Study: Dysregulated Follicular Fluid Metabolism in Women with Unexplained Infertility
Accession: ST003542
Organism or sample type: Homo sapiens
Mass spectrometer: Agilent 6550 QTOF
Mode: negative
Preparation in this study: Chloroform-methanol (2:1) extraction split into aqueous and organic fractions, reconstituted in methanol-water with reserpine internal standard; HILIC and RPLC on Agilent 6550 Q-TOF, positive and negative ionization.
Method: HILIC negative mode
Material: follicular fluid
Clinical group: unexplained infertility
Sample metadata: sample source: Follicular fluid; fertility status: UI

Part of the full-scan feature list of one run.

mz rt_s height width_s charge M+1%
126.0247 497 8.3e2 83 - -
256.0564 497 7.0e2 30 - -
312.1666 497 6.8e2 121 - -
347.1289 497 5.9e2 49 - -
174.0737 497 5.1e2 11 - -
137.8888 497 4.8e2 25 - -
481.0558 497 4.6e2 33 - -
184.8729 500 1.4e3 112 - -
186.0735 500 1.4e3 68 - -
842.1299 500 1.1e3 161 1 55
291.0453 500 9.3e2 29 - -
485.1616 500 7.5e2 111 - -
370.1134 500 6.1e2 60 - -
929.0350 500 5.4e2 33 - -
524.5640 500 5.2e2 20 - -
488.1569 500 4.4e2 20 - -
169.8307 504 1.9e3 86 - -
155.8623 504 1.6e3 86 - -
333.1030 504 8.1e2 57 - -
841.1336 504 7.9e2 183 - -
650.0657 504 7.1e2 76 - -
755.1312 504 5.3e2 47 - -
432.1253 504 5.0e2 60 - -
310.0922 504 4.7e2 21 - -
829.0223 504 4.4e2 61 - -
544.1529 506 1.3e3 12 - -
421.1484 506 7.8e2 123 - -
132.9936 506 6.8e2 70 - -
375.0917 506 6.8e2 74 - -
953.0435 506 4.4e2 26 - -
259.8118 509 2.8e3 112 - -
701.1823 509 1.0e3 18 - -
518.0587 509 9.2e2 134 - -
867.4639 509 8.3e2 20 - -
271.0436 509 6.9e2 52 - -
186.8695 509 5.3e2 20 - -
305.0241 509 4.9e2 20 - -
301.0351 509 4.5e2 22 - -
331.9135 509 4.4e2 26 - -
223.8356 511 1.5e3 102 - -
635.0491 511 1.0e3 150 - -
726.0904 511 8.0e2 188 - -
333.0700 511 7.9e2 48 - -
258.8150 511 7.6e2 66 - -
711.0991 511 6.5e2 92 - -
733.0215 511 4.8e2 29 - -
334.1383 511 4.7e2 12 - -
366.2455 511 4.5e2 33 - -
297.1482 516 1.2e3 141 - -
217.8460 516 9.8e2 107 - -
447.0833 516 7.8e2 60 - -
165.0167 516 7.5e2 135 - -
273.0554 516 6.2e2 22 - -
312.9025 516 5.9e2 39 - -
140.0320 516 5.6e2 40 - -
219.0422 516 5.5e2 30 - -
869.0422 516 5.0e2 31 - -
339.0236 516 4.3e2 28 - -
669.4500 516 4.3e2 36 - -
217.0265 518 1.2e3 92 - -
397.2244 518 1.0e3 134 - -
265.0907 518 8.9e2 30 - -
361.0968 518 7.4e2 44 - -
387.0981 518 6.5e2 77 - -
203.0528 518 6.1e2 27 - -
383.1758 518 5.1e2 20 - -
225.0429 518 5.0e2 15 - -
353.1949 520 9.9e2 137 - -
337.1999 520 8.2e2 134 - -
443.0833 520 7.2e2 57 - -
135.0418 520 6.1e2 23 - -
242.1716 520 5.4e2 76 - -
270.0362 523 8.7e2 145 - -
157.8592 523 7.2e2 42 - -
420.0899 523 6.5e2 58 - -
253.8222 523 5.7e2 76 - -
335.1227 523 5.5e2 36 - -
341.0371 523 5.3e2 31 - -
649.0643 528 1.4e3 160 - -
516.0519 528 8.5e2 99 - -
422.0931 528 4.5e2 35 - -
455.3130 531 2.4e3 44 1 40
421.0241 531 1.6e3 45 - -
385.0018 531 1.1e3 51 - -
461.2504 531 7.5e2 35 - -
307.0320 531 7.1e2 29 - -
201.7982 533 2.3e3 125 - -
521.1464 533 1.9e3 38 1 40
403.0105 533 1.4e3 45 - -
305.9411 533 1.4e3 43 - -
288.9822 533 1.4e3 38 - -
390.9602 533 6.6e2 15 - -
407.0733 533 5.3e2 39 - -
321.0702 533 5.2e2 30 - -
150.9842 536 1.9e3 45 - -
208.9533 536 1.4e3 47 - -
443.1874 536 1.1e3 19 - -
269.9749 536 1.1e3 31 - -
429.0095 536 9.1e2 49 - -
426.2849 536 9.0e2 29 - -
406.0650 536 7.0e2 33 - -
883.4603 536 6.8e2 15 - -
311.0753 536 5.6e2 9 - -
402.9602 536 5.6e2 10 - -
461.0561 536 5.0e2 43 - -
518.5620 536 4.6e2 19 - -
306.9376 539 2.1e3 47 - -
251.0011 539 2.1e3 46 - -
205.0141 539 2.0e3 35 - -
277.0642 539 9.5e2 15 - -
413.0536 539 9.3e2 22 - -
308.0815 539 9.2e2 37 - -
252.9617 539 8.5e2 31 - -
243.9640 539 8.3e2 27 - -
150.8860 539 6.7e2 47 - -
615.0897 539 6.5e2 32 - -
412.0569 539 4.9e2 43 - -
196.8076 539 4.5e2 10 - -
207.0085 540 1.0e3 44 - -
404.0693 540 9.2e2 33 - -
364.9073 540 7.8e2 44 - -
423.0225 540 7.1e2 47 - -
262.9404 540 5.7e2 27 - -
431.0058 540 4.3e2 16 - -
325.0354 541 2.2e3 39 - -
427.2817 541 2.1e3 41 - -
288.9276 541 1.8e3 47 - -
328.9782 541 1.4e3 42 - -
709.0827 541 1.4e3 195 - -
415.0666 541 1.3e3 25 - -
192.9957 541 1.3e3 35 - -
330.9901 541 9.2e2 49 - -
307.0298 541 8.2e2 57 - -
310.0816 541 6.4e2 19 - -
230.9572 541 6.2e2 31 - -
573.2693 541 6.0e2 89 - -
343.0442 541 5.8e2 16 - -
408.0636 541 5.3e2 35 - -
340.9184 541 5.0e2 19 - -
383.0768 541 4.4e2 29 - -
280.9757 543 1.6e3 27 - -
287.9308 543 1.6e3 43 - -
213.0013 543 1.3e3 47 - -
193.8114 543 1.1e3 104 - -
155.9465 543 1.1e3 31 - -
419.0727 543 1.0e3 119 - -
114.0212 543 9.8e2 24 - -
454.3153 543 7.7e2 24 - -
731.0156 543 6.4e2 63 - -
489.2822 543 5.8e2 31 - -
221.8992 543 5.2e2 26 - -
255.0121 543 5.2e2 19 - -
328.1463 546 1.7e3 20 1 33
193.9947 546 1.4e3 31 - -
149.9901 546 1.1e3 37 - -
358.0092 546 5.7e2 15 - -
370.1134 546 5.1e2 51 - -
137.8887 546 4.4e2 22 - -
711.0915 550 5.7e2 19 - -
404.0138 550 4.9e2 23 - -
348.0849 552 1.1e3 60 - -
362.1328 552 1.1e3 145 - -
451.5715 552 8.4e2 117 - -
450.0645 552 7.4e2 44 - -
350.1171 552 6.0e2 22 - -
405.0114 552 5.9e2 18 - -
323.0273 552 5.7e2 28 - -
185.0079 552 4.7e2 30 - -
636.0541 552 4.5e2 18 - -
227.0992 552 4.4e2 23 - -
239.0133 553 1.1e3 22 - -
411.0558 553 7.4e2 39 - -
229.9609 553 6.9e2 35 - -
216.0866 553 6.2e2 12 - -
340.1981 553 5.4e2 37 - -
271.0403 555 6.1e2 39 - -
245.0400 555 5.1e2 45 - -
747.5555 555 4.9e2 22 - -
442.1949 558 1.5e3 118 - -
516.5606 558 1.2e3 126 - -
401.0727 558 1.1e3 86 - -
433.0631 558 8.9e2 109 - -
442.0642 558 8.9e2 141 2 67
449.0655 558 8.8e2 130 - -
317.0224 558 8.0e2 66 - -
198.8042 558 6.0e2 51 - -
755.1310 558 5.8e2 27 - -
294.1767 558 5.2e2 34 - -
168.0268 562 2.3e3 156 - -
435.0768 562 1.9e3 93 - -
451.0709 562 1.4e3 118 - -
495.0607 562 1.2e3 116 2 48
445.0615 562 1.1e3 62 - -
489.1548 562 9.7e2 41 - -
296.0276 562 8.7e2 57 - -
205.0292 562 8.3e2 14 - -
218.0624 562 8.2e2 53 - -
773.1424 562 7.5e2 104 - -
110.0267 562 7.2e2 111 - -
627.3678 562 6.7e2 12 - -
